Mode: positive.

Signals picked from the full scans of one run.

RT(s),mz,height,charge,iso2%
994,672.630,2.3e1,-,-
994,583.611,1.7e1,-,-
994,748.710,1.3e1,-,-
994,186.977,1.2e1,-,-
994,436.373,1.1e1,-,-
994,458.473,1.0e1,-,-
994,124.091,1.0e1,-,-
994,245.887,9.1e0,-,-
994,594.596,5.0e1,-,-
994,582.598,4.5e1,-,-
994,566.575,4.2e1,-,-
994,631.603,2.4e1,-,-
994,693.638,1.9e1,-,-
995,620.612,5.3e1,-,-
995,650.658,3.2e1,-,-
995,623.624,2.7e1,-,-
995,509.503,1.3e1,-,-
995,102.096,1.3e1,-,-
995,590.570,4.7e1,-,-
995,660.631,3.1e1,-,-
995,273.171,3.0e1,-,-
995,679.580,1.3e1,-,-
995,105.961,1.0e1,-,-
995,516.441,9.1e0,-,-
996,592.582,4.3e1,-,-
996,650.670,4.1e1,-,-
996,617.580,2.8e1,-,-
996,716.691,2.0e1,-,-
996,561.520,2.0e1,-,-
996,523.510,1.8e1,-,-
996,243.889,1.5e1,-,-
996,511.507,1.4e1,-,-
997,111.022,5.7e1,-,-
997,608.615,4.7e1,-,-
997,564.551,4.2e1,1,-
997,552.554,4.1e1,-,-
997,562.531,2.6e1,-,-
997,587.515,2.0e1,-,-
997,142.102,1.0e1,-,-
997,550.532,4.5e1,-,-
997,581.575,3.1e1,-,-
997,670.623,1.9e1,-,-
997,526.544,1.9e1,-,-
998,646.626,3.5e1,-,-
998,672.632,2.1e1,-,-
998,533.489,1.5e1,-,-
998,635.611,3.3e1,-,-
998,630.588,2.5e1,-,-
998,642.591,2.2e1,-,-
998,706.718,1.7e1,-,-
999,146.986,4.3e1,-,-
999,538.531,3.2e1,-,-
999,624.633,3.0e1,-,-
999,560.531,1.6e1,-,-
999,443.335,1.6e1,-,-
999,726.674,1.4e1,-,-
999,594.604,5.3e1,-,-
999,636.646,3.7e1,-,-
999,437.354,2.5e1,-,-
999,565.553,2.2e1,-,-
999,136.027,1.5e1,-,-
1000,167.037,5.3e1,-,-
1000,566.565,3.9e1,-,-
1000,763.713,9.1e0,-,-
1000,536.521,2.7e1,-,-
1000,649.626,2.6e1,-,-
1000,589.548,1.8e1,-,-
1000,494.470,1.6e1,-,-
1000,555.569,1.5e1,-,-
1001,606.601,4.4e1,-,-
1001,576.548,4.2e1,-,-
1001,742.747,1.4e1,-,-
1001,171.161,1.1e1,-,-
1001,672.650,2.8e1,-,-
1001,103.963,2.4e1,-,-
1001,659.623,1.8e1,-,-
1001,416.377,1.7e1,-,-
1002,648.643,4.6e1,-,-
1002,608.611,4.5e1,-,-
1002,610.627,4.0e1,-,-
1002,591.564,3.1e1,-,-
1002,748.736,1.8e1,-,-
1002,744.714,1.5e1,-,-
1002,105.956,1.2e1,-,-
1002,250.190,1.1e1,-,-
1002,596.622,3.5e1,-,-
1002,550.537,3.4e1,-,-
1002,577.536,2.5e1,-,-
1002,571.478,1.7e1,-,-
1002,640.581,1.7e1,-,-
1002,575.419,1.3e1,-,-
1003,602.571,3.2e1,-,-
1003,635.634,3.1e1,-,-
1003,567.570,2.9e1,-,-
1003,549.525,2.3e1,-,-
1003,217.112,2.1e1,-,-
1003,665.674,2.1e1,-,-
1003,740.707,1.2e1,-,-
1004,568.578,4.1e1,-,-
1004,607.597,3.4e1,-,-
1004,595.591,3.1e1,-,-
1004,588.555,2.6e1,-,-
1004,620.613,4.6e1,-,-
1004,538.543,3.1e1,-,-
1004,619.595,3.0e1,-,-
1004,526.534,2.8e1,-,-
1004,692.686,2.1e1,-,-
1004,406.335,1.5e1,-,-
1005,593.586,3.2e1,-,-
1005,536.528,3.1e1,-,-
1005,574.538,3.0e1,-,-
1005,680.673,2.8e1,-,-
1005,674.649,2.6e1,-,-
1005,642.590,2.1e1,-,-
1005,510.496,3.0e1,-,-
1005,573.504,1.6e1,-,-
1005,533.474,1.5e1,-,-
1005,355.290,1.4e1,-,-
1005,399.320,1.3e1,-,-
1005,927.240,9.1e0,-,-
1006,594.598,5.5e1,-,-
1006,622.626,4.5e1,-,-
1006,591.551,2.8e1,-,-
1006,577.561,2.7e1,-,-
1006,617.589,2.7e1,-,-
1006,522.511,2.1e1,-,-
1006,494.467,1.5e1,-,-
1006,542.562,1.0e1,-,-
1006,581.577,3.5e1,-,-
1006,182.193,3.4e1,-,-
1006,633.616,3.0e1,-,-
1006,651.664,2.2e1,-,-
1006,710.682,1.9e1,-,-
1006,521.488,1.7e1,-,-
1006,336.328,1.1e1,-,-
1007,616.584,3.2e1,-,-
1007,663.659,3.1e1,-,-
1007,589.537,2.4e1,-,-
1007,602.557,2.4e1,-,-
1007,553.546,2.0e1,-,-
1007,670.622,1.9e1,-,-
1007,509.477,1.6e1,-,-
1007,339.352,1.2e1,-,-
1007,636.630,3.9e1,-,-
1007,538.533,3.2e1,-,-
1007,554.566,3.2e1,-,-
1007,603.567,2.7e1,-,-
1007,496.490,1.7e1,-,-
1007,443.343,1.5e1,-,-
1007,685.639,1.5e1,-,-
1007,697.640,1.4e1,-,-
1008,650.651,3.3e1,-,-
1008,641.591,2.0e1,-,-
1008,487.370,1.8e1,-,-
1008,655.575,1.7e1,-,-
1008,579.559,2.8e1,-,-
1008,129.993,2.2e1,-,-
1008,656.623,1.9e1,-,-
1008,217.110,1.7e1,-,-
1008,541.122,1.3e1,-,-
1008,715.192,9.1e0,-,-
1009,658.621,3.8e1,-,-
1009,250.183,2.0e1,-,-
1009,572.523,1.7e1,-,-
1009,301.162,1.2e1,-,-
1009,371.319,1.2e1,-,-
1009,622.616,4.4e1,-,-
1009,550.532,3.3e1,-,-
1009,609.620,3.2e1,-,-
1009,700.679,2.5e1,-,-
1010,716.690,2.3e1,-,-
1010,443.357,1.7e1,-,-
1010,618.603,4.5e1,-,-
1010,673.640,2.1e1,-,-
1010,105.959,1.0e1,-,-
1011,566.562,4.4e1,-,-
1011,605.580,3.5e1,-,-
1011,551.542,3.3e1,-,-
1011,633.609,3.1e1,-,-
1011,540.552,3.0e1,-,-
1011,669.624,2.2e1,-,-
1011,593.443,1.0e1,-,-
1011,758.735,1.0e1,-,-
1011,564.554,4.0e1,-,-
1011,664.663,3.4e1,-,-
1011,635.626,2.7e1,-,-
1011,392.300,2.5e1,-,-
1011,522.515,2.4e1,-,-
1011,573.502,1.4e1,-,-
1011,456.468,1.0e1,-,-
1011,124.090,9.1e0,-,-
1012,524.523,3.3e1,-,-
1012,607.595,3.3e1,-,-
1012,549.529,2.3e1,-,-
1012,487.380,1.9e1,-,-
1012,559.506,1.9e1,-,-
1012,595.598,3.0e1,-,-
1012,215.134,2.0e1,-,-
1013,596.612,4.6e1,-,-
1013,578.572,4.6e1,-,-
